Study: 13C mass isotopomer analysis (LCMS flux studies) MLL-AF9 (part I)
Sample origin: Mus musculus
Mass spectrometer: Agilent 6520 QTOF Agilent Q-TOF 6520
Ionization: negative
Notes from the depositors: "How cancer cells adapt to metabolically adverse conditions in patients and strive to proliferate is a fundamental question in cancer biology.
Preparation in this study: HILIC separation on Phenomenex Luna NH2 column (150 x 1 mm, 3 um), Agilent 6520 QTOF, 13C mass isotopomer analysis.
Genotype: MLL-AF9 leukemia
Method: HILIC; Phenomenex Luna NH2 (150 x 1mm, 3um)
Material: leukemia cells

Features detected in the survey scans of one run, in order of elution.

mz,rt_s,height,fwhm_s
568.493,276,1.5e3,49
831.503,277,2.8e3,49
159.101,277,1.7e3,41
243.187,277,1.2e3,12
167.107,278,1.5e3,22
365.252,278,1.4e3,25
867.542,278,1.4e3,20
716.515,278,1.2e3,24
754.526,279,1.5e3,20
905.574,279,1.2e3,54
544.449,280,3.6e3,66
171.100,280,2.1e3,39
391.048,280,1.5e3,16
147.044,281,3.7e3,28
129.054,281,2.1e3,34
688.560,281,1.5e3,14
201.114,281,1.2e3,21
881.525,282,3.5e3,50
716.439,282,2.5e3,18
786.516,282,1.3e3,39
165.074,284,5.1e3,27
818.534,284,3.2e3,48
794.550,284,1.4e3,23
501.414,285,3.0e3,40
145.086,286,3.7e3,27
129.091,286,2.9e3,43
779.497,286,1.9e3,11
780.524,286,1.6e3,52
527.313,287,1.7e3,32
396.088,288,1.7e3,17
709.615,288,1.3e3,12
272.098,288,1.3e3,8
819.530,289,2.0e3,64
271.150,289,1.5e3,10
623.318,289,1.2e3,30
546.128,290,2.4e3,24
345.102,290,2.1e3,10
621.299,290,1.8e3,43
795.512,290,1.5e3,28
227.200,290,1.4e3,36
760.536,291,1.8e3,25
701.527,292,1.4e3,39
388.827,292,1.3e3,30
702.544,293,2.7e3,108
204.083,293,2.1e3,11
620.290,293,1.8e3,38
824.569,294,3.7e3,57
764.524,294,3.7e3,6
779.513,294,1.8e3,9
345.096,294,1.7e3,8
61.988,295,2.9e3,25
754.520,295,2.0e3,34
271.154,295,1.4e3,6
848.624,295,1.2e3,20
619.287,296,5.3e3,37
825.569,297,1.9e3,46
130.079,297,1.6e3,20
468.153,298,3.1e3,27
585.334,298,2.4e3,42
909.548,298,1.8e3,44
823.583,299,2.8e3,64
595.291,299,2.6e3,8
709.608,299,1.9e3,21
289.056,299,1.8e3,14
755.520,299,1.2e3,28
662.225,300,2.1e3,26
796.547,300,1.4e3,12
711.620,300,1.2e3,28
753.527,301,1.9e3,13
760.545,301,1.4e3,32
867.541,302,3.3e3,37
583.325,302,2.1e3,18
841.546,302,1.9e3,116
598.307,303,4.0e3,41
778.524,303,3.3e3,39
281.247,303,1.3e3,24
595.287,304,2.9e3,43
810.515,304,1.7e3,30
724.505,304,1.6e3,45
597.477,304,1.2e3,31
660.537,305,1.3e3,8
826.562,306,1.3e3,49
793.522,306,1.2e3,8
868.545,308,1.9e3,50
865.459,308,1.3e3,29
389.306,308,1.3e3,11
572.464,309,2.0e3,56
703.540,309,1.3e3,33
264.057,310,4.7e3,29
836.531,310,2.4e3,43
214.064,310,2.1e3,25
557.307,310,2.1e3,54
723.505,310,1.6e3,37
891.482,310,1.2e3,28
781.490,311,4.7e3,40
797.521,311,4.5e3,46
886.546,311,1.6e3,28
217.029,312,4.8e3,51
570.464,312,4.1e3,63
742.535,312,2.9e3,23
649.297,312,2.0e3,41
583.322,312,1.8e3,30
170.075,312,1.7e3,21
88.040,312,1.2e3,40
796.519,313,1.6e3,11
811.479,313,1.3e3,42
686.476,314,2.5e3,80
848.635,314,1.6e3,22
98.007,315,2.2e3,26
204.983,315,1.7e3,23
141.016,315,1.6e3,227
844.626,315,1.3e3,8
800.545,316,2.2e3,59
266.055,316,2.1e3,28
698.563,316,1.2e3,31
688.549,317,4.1e3,42
479.368,318,2.8e3,60
799.525,318,1.9e3,12
753.543,318,1.7e3,17
849.652,318,1.3e3,35
642.584,319,1.4e3,14
866.554,319,1.4e3,49
795.503,320,3.6e3,35
239.075,320,2.7e3,56
713.187,320,1.4e3,163
864.577,320,1.3e3,60
478.373,321,2.2e3,56
820.625,321,1.8e3,24
581.074,321,1.2e3,27
660.539,322,1.5e3,6
778.531,323,2.4e3,12
810.520,323,1.3e3,26
389.301,323,1.3e3,14
136.033,325,3.2e3,26
689.555,325,2.1e3,49
586.338,325,1.2e3,39
466.160,326,1.3e3,7
824.561,327,2.2e3,6
803.563,327,1.3e3,104
227.139,327,1.2e3,19
765.547,328,2.3e3,11
445.131,328,1.8e3,112
116.067,328,1.2e3,13
661.531,329,1.5e3,59
866.563,329,1.5e3,18
804.545,329,1.5e3,32
256.235,329,1.3e3,35
698.565,330,1.4e3,21
794.550,332,3.5e3,7
466.159,332,1.8e3,16
369.239,333,1.9e3,45
818.615,333,1.6e3,40
661.525,334,1.4e3,11
758.563,334,1.3e3,40
712.492,335,3.1e3,91
824.574,335,1.9e3,18
718.438,336,2.0e3,57
845.582,336,1.5e3,10
193.059,336,1.2e3,24
802.559,337,2.9e3,114
596.471,337,2.1e3,49
115.072,338,5.2e3,44
569.272,338,2.5e3,51
801.560,338,2.4e3,59
829.285,338,1.7e3,309
465.160,339,4.9e3,35
546.464,339,1.6e3,38
345.096,339,1.6e3,31
399.051,340,2.1e3,88
820.600,340,1.7e3,8
688.562,340,1.6e3,11
130.992,340,1.2e3,111
848.639,341,1.8e3,28
765.551,342,3.3e3,61
690.523,342,1.6e3,17
847.640,343,1.9e3,65
560.463,344,1.7e3,62
74.024,344,1.5e3,34
271.151,344,1.2e3,23
844.551,345,3.6e3,82
718.527,346,1.6e3,73
445.129,347,1.8e3,12
130.087,347,1.3e3,14
703.535,347,1.3e3,54
202.108,347,1.2e3,28
728.553,348,1.6e3,102
558.464,349,4.0e3,54
289.057,349,2.1e3,9
687.557,350,2.2e3,5
176.043,350,1.4e3,20
698.571,350,1.2e3,7
848.628,352,1.5e3,9
227.200,352,1.4e3,104
131.070,353,1.4e3,32
689.565,353,1.3e3,5
827.477,353,1.3e3,16
717.521,354,3.5e3,70
820.583,355,1.7e3,11
116.048,355,1.4e3,17
762.544,356,2.3e3,9
286.100,358,1.3e3,19
840.561,359,4.3e3,118
823.580,359,1.3e3,19
825.483,360,2.0e3,57
424.790,360,1.5e3,116
271.153,360,1.3e3,6
395.092,361,2.0e3,106
840.449,361,1.6e3,45
743.518,362,3.0e3,48
824.479,363,4.2e3,66
826.482,363,3.0e3,39
841.574,365,2.4e3,60
256.236,365,1.5e3,45
827.493,366,1.5e3,8
388.826,368,1.7e3,91
601.232,368,1.5e3,87
848.616,370,1.5e3,17
394.279,370,1.3e3,48
847.540,371,1.8e3,22
116.046,371,1.3e3,9
131.055,372,2.0e3,13
407.156,373,2.4e3,95
271.154,373,1.3e3,9
345.101,375,2.1e3,35
389.305,377,1.8e3,79
713.495,377,1.6e3,91
193.060,377,1.4e3,18
199.168,377,1.3e3,123
128.035,379,2.9e3,52
242.174,379,1.9e3,23
467.172,379,1.4e3,5
642.591,381,1.7e3,163
525.142,383,1.7e3,89
826.495,384,2.4e3,7
392.825,384,1.2e3,30
744.546,384,1.2e3,48
131.054,385,3.0e3,49
853.491,385,1.4e3,17
422.792,385,1.3e3,98
515.278,386,1.3e3,50
193.065,388,1.7e3,15
687.602,389,1.6e3,23
286.100,389,1.5e3,59
853.502,389,1.2e3,44
466.170,390,3.1e3,90
600.233,390,2.8e3,86
479.172,390,2.6e3,98
305.048,390,2.1e3,48
345.095,390,1.8e3,6
390.826,390,1.6e3,58
323.073,390,1.5e3,86
304.055,390,1.4e3,32
135.032,391,5.7e3,42
743.537,391,3.3e3,61
741.527,391,2.0e3,17
866.587,391,1.7e3,65
866.465,391,1.4e3,57
851.505,392,1.9e3,37
822.562,392,1.7e3,6
326.034,392,1.2e3,30
852.499,393,3.1e3,62
845.571,393,2.8e3,69
826.507,393,1.9e3,7
321.076,394,2.5e3,131
692.651,395,1.4e3,90
850.496,396,3.5e3,59
202.108,396,1.9e3,23
599.231,397,5.3e3,98
345.101,397,2.1e3,30
669.609,398,2.1e3,203
822.575,398,1.9e3,15
848.632,398,1.5e3,20
211.078,399,1.2e3,70
172.097,400,4.6e3,11
359.116,400,3.0e3,89
146.081,400,2.2e3,32
868.466,400,1.3e3,64
845.587,401,2.7e3,31
176.042,401,2.1e3,57
158.081,401,1.3e3,31
826.520,402,2.3e3,7
690.635,402,1.2e3,60
467.169,403,1.4e3,24
289.059,404,1.9e3,101
826.532,405,2.0e3,8
851.499,405,1.8e3,25
740.525,406,2.2e3,31
197.081,406,1.5e3,10
800.526,406,1.3e3,27
121.029,408,2.6e3,38
327.028,408,2.1e3,9
847.641,409,1.8e3,53
720.499,410,1.3e3,27
516.152,410,1.2e3,65
853.491,411,1.2e3,13
394.281,412,1.2e3,7
177.023,413,3.2e3,13
221.090,413,1.5e3,16
275.104,414,1.5e3,14
256.235,415,1.4e3,41
802.536,416,4.8e3,24
445.130,416,2.0e3,135
221.094,416,1.9e3,10
764.523,417,1.5e3,14
388.825,419,1.5e3,24
146.079,419,1.4e3,13
241.214,420,1.3e3,34
193.051,420,1.2e3,9
666.597,421,2.8e3,201
822.580,422,1.6e3,5
207.068,423,4.8e3,328
762.513,423,3.3e3,94
826.558,423,1.6e3,8
144.100,425,1.2e3,10
289.057,427,2.1e3,64
283.264,428,3.6e3,18
196.032,428,1.9e3,8
273.002,429,1.6e3,8
172.061,429,1.4e3,20
847.540,430,1.9e3,36
822.591,430,1.8e3,5
196.028,431,2.3e3,20
316.115,432,5.2e3,37
856.558,432,2.2e3,37
121.029,432,1.4e3,34
909.554,433,4.0e3,102
294.069,433,3.3e3,35
597.527,434,3.1e3,70
128.033,434,1.6e3,12
163.040,435,1.4e3,33
910.553,436,2.1e3,105
251.101,436,1.6e3,31
748.542,436,1.3e3,17
855.556,437,3.8e3,41
660.542,437,2.1e3,49
560.475,437,1.3e3,53
271.094,438,3.0e3,8
345.091,438,1.8e3,22
383.105,438,1.4e3,26
883.571,439,3.0e3,38
382.112,439,2.3e3,33
1006.584,439,2.1e3,25
631.137,440,3.6e3,21
1131.598,440,1.4e3,20
272.005,441,2.5e3,26
443.238,441,1.5e3,6
522.035,441,1.4e3,18
445.126,441,1.4e3,12
678.546,441,1.2e3,9
793.043,441,1.2e3,26
506.122,442,1.9e3,22
466.162,442,1.7e3,4
515.278,442,1.5e3,86
678.538,442,1.4e3,17
702.547,442,1.3e3,10
401.050,442,1.2e3,17
771.061,443,4.0e3,16
272.999,443,3.6e3,27
537.005,443,3.3e3,18
896.074,443,2.5e3,16
502.093,443,1.8e3,30
730.469,443,1.6e3,18
815.560,443,1.4e3,25
558.986,443,1.3e3,27
881.170,444,1.6e3,17
667.600,444,1.6e3,135
271.151,444,1.4e3,81
417.999,445,1.9e3,28
999.109,445,1.7e3,12
396.016,445,1.4e3,17
787.036,445,1.4e3,17
1124.122,445,1.2e3,8
756.152,446,2.1e3,19
500.050,447,4.9e3,15
374.036,447,3.2e3,16
646.046,447,2.8e3,18
687.608,447,1.9e3,99
966.584,447,1.5e3,25
466.151,447,1.4e3,23
773.061,447,1.4e3,15
79.957,448,5.3e3,24
677.460,448,4.7e3,44
891.589,448,2.7e3,28
523.029,448,2.3e3,18
653.114,448,1.4e3,31
764.531,448,1.3e3,24
536.503,450,2.1e3,67
543.015,450,2.0e3,26
679.459,450,1.8e3,51
704.461,450,1.8e3,16
249.974,450,1.3e3,32
703.519,450,1.3e3,11
826.587,451,3.0e3,86
822.626,451,1.9e3,16
958.969,451,1.5e3,8
288.974,451,1.3e3,27
846.641,453,3.8e3,236
638.208,453,2.1e3,276
788.534,453,1.7e3,46
867.586,453,1.4e3,18
